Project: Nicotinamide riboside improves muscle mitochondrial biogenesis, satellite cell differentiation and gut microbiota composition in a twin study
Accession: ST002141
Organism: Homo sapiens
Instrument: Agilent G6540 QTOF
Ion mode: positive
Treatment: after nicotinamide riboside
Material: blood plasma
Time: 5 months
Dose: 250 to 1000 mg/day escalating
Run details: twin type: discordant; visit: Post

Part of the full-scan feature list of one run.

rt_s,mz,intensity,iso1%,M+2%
670,198.185,3.8e2,-,-
671,138.102,5.6e2,-,-
671,422.354,5.2e2,-,-
672,257.223,1.2e3,-,-
672,732.548,4.9e2,-,-
672,315.113,3.9e2,-,-
673,676.679,6.4e2,-,-
673,606.389,5.7e2,-,-
673,208.170,5.4e2,-,-
673,149.023,4.8e2,-,-
673,267.177,3.9e2,-,-
673,213.142,8.5e2,-,-
673,279.161,8.3e2,-,-
673,392.287,4.9e2,-,-
674,337.323,7.6e2,-,-
674,283.175,7.1e2,-,-
674,364.308,6.2e2,-,-
674,498.403,5.6e2,-,-
674,300.289,4.5e2,-,-
674,169.127,4.0e2,-,-
674,209.162,3.8e2,-,-
675,199.130,1.3e3,-,-
675,333.297,1.2e3,-,-
675,484.409,5.7e2,-,-
675,211.173,4.2e2,-,-
675,396.330,4.8e2,-,-
675,121.087,4.7e2,-,-
675,476.305,4.5e2,-,-
675,572.453,4.4e2,-,-
675,224.131,3.8e2,-,-
676,350.292,5.7e2,-,-
676,344.232,4.8e2,-,-
676,408.332,4.6e2,-,-
676,230.173,8.9e2,-,-
676,111.056,4.1e2,-,-
677,137.116,6.4e2,-,-
677,169.087,5.6e2,-,-
677,216.195,4.5e2,-,-
678,227.173,1.7e3,-,-
678,114.091,1.2e3,-,-
678,256.264,9.7e2,-,-
678,372.273,7.2e2,-,-
678,223.215,6.8e2,-,-
678,758.570,6.5e2,-,-
678,272.257,4.9e2,-,-
678,193.143,7.7e2,-,-
678,410.348,5.0e2,-,-
678,392.344,4.3e2,-,-
679,319.284,8.5e2,-,-
679,195.147,8.5e2,-,-
679,200.165,8.4e2,-,-
679,354.337,7.9e2,-,-
679,363.310,7.0e2,-,-
679,272.224,3.9e2,-,-
679,466.372,5.0e2,-,-
679,280.238,4.9e2,-,-
680,243.206,1.1e3,-,-
680,337.328,1.0e3,-,-
680,333.300,1.0e3,-,-
680,746.562,6.1e2,-,-
680,256.228,5.2e2,-,-
680,421.352,4.4e2,-,-
680,206.139,4.1e2,-,-
681,195.185,6.3e2,-,-
681,366.373,1.0e3,-,-
681,251.183,8.4e2,-,-
681,279.159,6.6e2,-,-
681,290.285,5.6e2,-,-
681,288.252,4.9e2,-,-
681,199.178,3.8e2,-,-
682,171.148,5.8e2,-,-
682,92.933,5.8e2,-,-
682,407.336,3.9e2,-,-
682,134.096,7.6e2,-,-
682,454.374,6.0e2,-,-
682,344.229,4.7e2,-,-
682,149.023,4.1e2,-,-
682,356.075,3.9e2,-,-
683,137.114,1.1e3,-,-
683,322.284,9.4e2,-,-
683,528.434,6.4e2,-,-
683,234.096,5.6e2,-,-
683,211.090,4.4e2,-,-
684,349.294,4.9e2,-,-
684,145.075,4.3e2,-,-
684,133.076,6.6e2,-,-
684,289.292,6.3e2,-,-
684,167.153,5.3e2,-,-
685,209.162,5.9e2,-,-
685,230.174,5.7e2,-,-
685,354.333,4.4e2,-,-
685,240.198,4.1e2,-,-
686,538.534,5.8e2,-,-
686,218.078,7.9e2,-,-
686,392.284,5.6e2,-,-
686,542.432,5.1e2,-,-
686,300.225,4.7e2,-,-
686,89.060,4.7e2,-,-
686,288.252,3.8e2,-,-
687,385.350,8.4e2,-,-
687,313.327,6.5e2,-,-
687,123.055,4.9e2,-,-
687,267.171,4.8e2,-,-
687,498.422,4.2e2,-,-
687,453.347,3.9e2,-,-
687,366.373,1.1e3,31,22
687,716.553,4.8e2,-,-
687,211.171,3.8e2,-,-
688,585.475,7.0e2,-,-
688,732.550,4.0e2,-,-
688,225.121,3.8e2,-,-
689,256.264,8.3e2,-,-
689,379.329,4.9e2,-,-
689,165.109,4.6e2,-,-
689,432.279,4.1e2,-,-
689,211.143,3.9e2,-,-
689,462.322,5.6e2,-,-
689,147.091,4.7e2,-,-
689,306.278,4.3e2,-,-
690,371.325,4.1e2,-,-
690,215.177,4.1e2,-,-
690,251.184,8.5e2,-,-
690,396.353,5.5e2,-,-
691,547.397,6.9e2,-,-
691,198.185,4.1e2,-,-
691,109.101,3.9e2,-,-
692,242.222,8.1e2,-,-
692,224.131,5.8e2,-,-
692,166.124,4.3e2,-,-
692,566.569,6.3e2,-,-
692,196.128,6.0e2,-,-
692,142.122,4.5e2,-,-
692,392.294,4.3e2,-,-
693,266.222,8.6e2,-,-
693,251.156,6.7e2,-,-
693,356.078,4.7e2,-,-
693,365.345,7.2e2,-,-
693,283.175,6.2e2,-,-
693,297.241,5.6e2,-,-
693,703.537,4.3e2,-,-
694,454.370,4.9e2,-,-
694,213.101,4.3e2,-,-
694,498.398,4.1e2,-,-
695,378.325,9.5e2,-,-
695,243.135,6.9e2,-,-
695,369.349,4.8e2,-,-
695,382.325,3.8e2,-,-
695,149.023,5.6e2,-,-
695,280.239,5.1e2,-,-
696,294.253,5.6e2,-,-
696,462.318,5.3e2,-,-
696,226.123,5.2e2,-,-
696,356.190,4.4e2,-,-
696,298.246,3.8e2,-,-
697,277.199,8.2e2,-,-
697,289.293,6.0e2,-,-
697,150.076,4.8e2,-,-
697,498.406,4.0e2,-,-
697,131.080,3.8e2,-,-
697,462.320,5.7e2,-,-
697,209.164,5.5e2,-,-
697,440.355,4.3e2,-,-
697,200.202,4.1e2,-,-
698,337.326,7.1e2,-,-
698,372.274,7.8e2,-,-
698,272.257,6.8e2,-,-
698,152.117,5.0e2,-,-
698,365.340,4.4e2,-,-
699,344.231,5.3e2,-,-
699,508.544,3.8e2,-,-
700,394.164,9.6e2,-,-
700,547.397,5.1e2,-,-
700,542.430,5.0e2,-,-
700,454.397,4.7e2,-,-
700,240.198,4.6e2,-,-
700,279.161,6.3e2,-,-
700,100.112,5.7e2,-,-
700,230.178,5.6e2,-,-
700,112.039,5.2e2,-,-
700,200.199,3.7e2,-,-
701,227.175,2.0e3,-,-
701,319.284,6.1e2,-,-
701,343.295,5.2e2,-,-
701,256.225,4.4e2,-,-
701,223.154,4.2e2,-,-
701,283.282,4.2e2,-,-
701,235.133,4.0e2,-,-
701,364.308,6.0e2,-,-
701,383.399,4.7e2,-,-
701,183.102,3.8e2,-,-
702,211.171,5.1e2,-,-
702,255.207,4.7e2,-,-
702,645.497,4.6e2,-,-
702,169.130,4.6e2,-,-
702,403.230,4.4e2,-,-
702,174.127,4.0e2,-,-
703,237.232,9.0e2,-,-
703,279.157,6.4e2,-,-
703,311.184,4.7e2,-,-
703,629.503,4.0e2,-,-
